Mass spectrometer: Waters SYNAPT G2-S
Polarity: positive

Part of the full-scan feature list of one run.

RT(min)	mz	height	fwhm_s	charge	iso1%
6.64	128.082	4.4e3	8	1	12
6.66	129.066	5.6e3	8	1	8
6.71	226.107	1.5e4	8	1	13
6.71	176.103	1.1e4	7	1	9
6.71	156.102	3.3e3	8	1	11
6.72	229.154	9.4e4	20	1	11
6.72	259.092	4.3e3	7	-	-
6.75	365.104	5.5e4	19	1	12
6.75	381.078	3.1e4	19	1	11
6.75	127.039	9.6e3	7	1	7
6.75	145.049	9.2e3	9	1	6
6.75	163.059	6.2e3	8	1	8
6.75	325.112	4.1e3	8	1	14
6.75	124.087	3.7e3	40	-	-
6.77	270.063	5.4e3	7	1	19
6.82	301.150	8.2e3	6	1	11
6.82	284.171	6.1e3	7	1	21
6.86	295.128	7.1e3	9	1	18
6.86	313.138	5.2e3	5	1	13
6.87	231.170	2.8e4	7	1	11
6.89	160.108	1.2e4	15	1	9
6.89	350.100	3.7e3	11	-	-
6.91	217.129	6.0e4	15	1	9
6.91	158.081	3.1e3	15	-	-
6.92	200.102	3.6e3	16	-	-
6.94	166.086	3.1e3	6	1	13
6.96	127.050	8.1e3	5	1	7
6.96	171.112	4.6e3	15	1	10
6.96	259.092	4.4e3	6	1	17
6.99	146.117	3.6e4	8	1	6
7.02	203.138	5.4e3	19	-	-
7.02	526.174	3.4e3	5	1	14
7.04	288.227	8.0e3	12	1	14
7.06	176.128	1.0e4	7	1	11
7.07	169.060	6.0e3	9	1	8
7.07	130.050	3.0e3	8	-	-
7.14	160.133	1.6e5	9	1	7
7.14	101.059	1.4e4	13	1	7
7.16	340.185	4.5e3	8	1	15
7.16	407.183	4.3e3	5	1	24
7.16	168.065	3.4e3	8	1	12
7.18	170.092	1.7e4	16	1	10
7.18	281.149	1.5e4	7	1	19
7.18	252.143	4.7e3	7	-	-
7.19	294.144	1.2e4	6	1	16
7.21	311.159	3.6e3	7	-	-
7.23	259.164	5.5e3	6	1	15
7.26	217.154	2.7e4	16	1	10
7.31	258.109	4.8e4	7	1	8
7.31	267.201	1.8e4	7	-	-
7.31	104.107	1.7e4	7	1	6
7.31	533.258	3.5e3	5	1	38
7.31	360.149	3.5e3	18	1	15
7.32	145.049	8.9e3	18	1	9
7.34	325.112	1.2e4	19	1	15
7.34	127.039	3.0e3	18	1	13
7.36	163.059	7.1e3	29	1	10
7.38	189.123	1.5e4	6	1	8
7.38	168.076	6.5e3	7	1	12
7.38	129.102	5.6e3	6	1	7
7.38	168.065	5.2e3	5	-	-
7.39	281.148	1.1e4	7	1	17
7.39	330.190	3.1e3	5	-	-
7.41	297.143	4.1e4	8	1	15
7.41	316.174	4.6e3	7	-	-
7.41	274.091	3.6e3	8	1	18
7.43	266.159	1.3e4	17	-	-
7.43	342.153	1.1e4	6	1	19
7.43	311.159	4.1e3	6	1	26
7.48	225.123	4.3e3	9	1	18
7.50	267.133	2.2e6	8	1	12
7.50	130.086	8.3e3	22	-	-
7.50	172.096	7.9e3	20	1	9
7.50	223.143	5.5e3	9	1	14
7.50	533.258	3.5e3	6	1	18
7.50	249.122	2.9e3	10	-	-
7.51	126.091	5.2e3	21	1	8
7.56	365.104	3.9e4	21	1	11
7.56	381.078	2.7e4	19	1	12
7.56	318.190	1.3e4	5	1	17
7.56	707.218	4.4e3	26	1	22
7.56	353.133	4.2e3	13	1	17
7.56	343.122	3.5e3	8	1	17
7.58	316.174	4.3e3	6	1	22
7.59	684.200	4.5e3	224	-	-
7.64	357.164	2.9e3	5	-	-
7.66	182.080	4.4e4	5	1	11
7.66	229.118	3.3e4	34	1	11
7.66	361.170	3.5e3	11	1	19
7.68	262.127	6.2e3	8	1	14
7.68	132.065	3.6e3	35	-	-
7.68	275.159	3.0e3	6	-	-
7.70	289.149	1.2e4	6	-	-
7.70	283.040	4.0e3	5	1	13
7.71	261.144	4.2e3	6	1	13
7.71	422.193	3.4e3	8	1	33
7.73	196.096	2.4e4	5	1	11
7.75	156.101	7.7e3	10	1	9
7.76	304.174	3.5e4	7	1	15
7.76	218.113	4.2e3	6	1	15
7.78	422.142	6.3e3	6	1	23
7.78	812.439	3.5e3	5	1	38
7.80	311.122	4.3e3	6	-	-
7.83	392.132	2.1e4	6	1	20
7.83	334.184	6.1e3	8	1	20
7.84	486.194	2.9e3	7	1	20
7.88	382.075	2.2e4	6	1	19
7.88	206.044	1.1e4	6	1	12
7.90	289.149	1.1e4	6	-	-
7.90	283.040	4.2e3	6	-	-
7.90	261.144	3.2e3	6	-	-
7.91	332.169	3.5e3	8	-	-
7.93	256.081	5.0e3	7	1	15
7.93	422.193	4.0e3	5	-	-
7.95	328.138	4.7e3	15	1	26
7.96	248.112	2.7e4	22	1	11
7.96	189.086	4.1e3	25	1	11
7.96	238.068	3.0e3	5	1	11
7.98	290.159	4.3e4	8	-	-
7.98	286.139	1.9e4	24	1	15
7.98	266.122	7.8e3	18	-	-
7.98	230.101	3.1e3	17	-	-
7.98	327.094	3.0e3	4	-	-
8.00	334.184	6.4e3	6	1	17
8.02	212.052	4.7e3	6	1	9
8.03	486.195	3.4e3	5	1	20
8.05	382.075	2.9e4	6	1	17
8.05	241.129	1.7e4	7	1	12
8.05	206.044	1.4e4	6	1	11
8.05	343.160	3.4e3	20	-	-
8.07	259.092	3.1e3	11	1	15
8.10	332.169	6.1e3	6	-	-
8.10	256.081	6.1e3	6	1	9
8.11	121.064	3.7e3	8	1	9
8.13	314.122	1.2e4	8	1	15
8.13	284.042	1.2e4	7	-	-
8.13	266.032	5.8e3	7	-	-
8.13	302.053	4.6e3	7	-	-
8.13	138.091	3.7e3	8	-	-
8.15	276.143	4.4e4	8	-	-
8.15	262.128	1.7e4	7	1	12
8.15	157.060	5.2e3	7	-	-
8.16	437.237	4.0e3	5	1	31
8.16	288.143	3.1e3	6	-	-
8.16	413.238	3.0e3	7	1	22
8.18	290.159	6.5e4	5	1	15
8.18	212.052	8.8e3	5	1	10
8.18	130.049	6.2e3	7	1	8
8.18	231.097	4.3e3	21	1	14
8.20	255.133	5.8e4	13	1	14
8.20	210.112	5.9e3	14	1	14
8.27	356.132	7.2e3	6	1	17
8.28	227.112	4.9e3	9	1	17
8.30	284.042	1.9e4	5	1	11
8.30	266.032	8.2e3	5	-	-
8.30	302.053	6.6e3	5	1	11
8.32	157.060	7.5e3	7	1	8
8.34	276.143	9.7e4	6	1	11
8.34	262.128	3.7e4	6	1	11
8.34	175.071	2.1e4	7	1	6
8.36	270.063	5.5e3	9	-	-
8.36	303.154	4.5e3	7	-	-
8.40	334.185	4.8e3	6	1	18
8.45	527.156	3.4e3	6	1	19
8.47	176.066	1.2e4	5	-	-
8.48	252.072	3.5e3	5	-	-
8.50	365.173	2.9e4	7	1	16
8.50	467.248	2.3e4	6	1	22
8.50	259.128	1.6e4	5	1	11
8.50	213.123	6.0e3	5	1	17
8.50	178.071	5.6e3	5	-	-
8.50	114.055	3.6e3	5	-	-
8.50	160.060	3.1e3	5	1	9
8.52	453.123	3.1e4	7	1	19
8.54	303.154	4.1e3	5	-	-
8.55	277.093	4.4e3	7	1	22
8.57	298.146	1.4e4	81	-	-
8.57	226.107	7.2e3	82	-	-
8.57	245.113	6.3e3	5	-	-
8.57	144.065	3.0e3	6	-	-
8.59	261.144	1.9e4	6	1	12
8.59	306.154	1.1e4	5	1	16
8.59	183.065	3.0e3	5	-	-
8.60	313.138	3.1e3	8	1	23
8.63	297.143	1.1e5	81	-	-
8.63	467.248	3.4e4	5	1	23
8.63	348.069	1.1e4	5	1	12
8.63	351.157	8.9e3	9	1	19
8.67	254.102	3.4e3	36	-	-
8.68	384.113	5.4e3	5	1	16
8.68	177.038	4.8e3	8	-	-
8.68	205.081	3.2e3	6	-	-
8.68	391.026	2.9e3	5	-	-
8.72	298.052	1.3e4	5	1	13
8.72	245.113	7.1e3	5	1	10
8.72	350.180	4.0e3	5	1	21
8.75	261.144	3.3e4	5	1	10
8.77	283.128	3.5e3	8	-	-
8.80	473.175	1.0e4	4	1	27
8.84	172.108	6.8e3	13	1	10
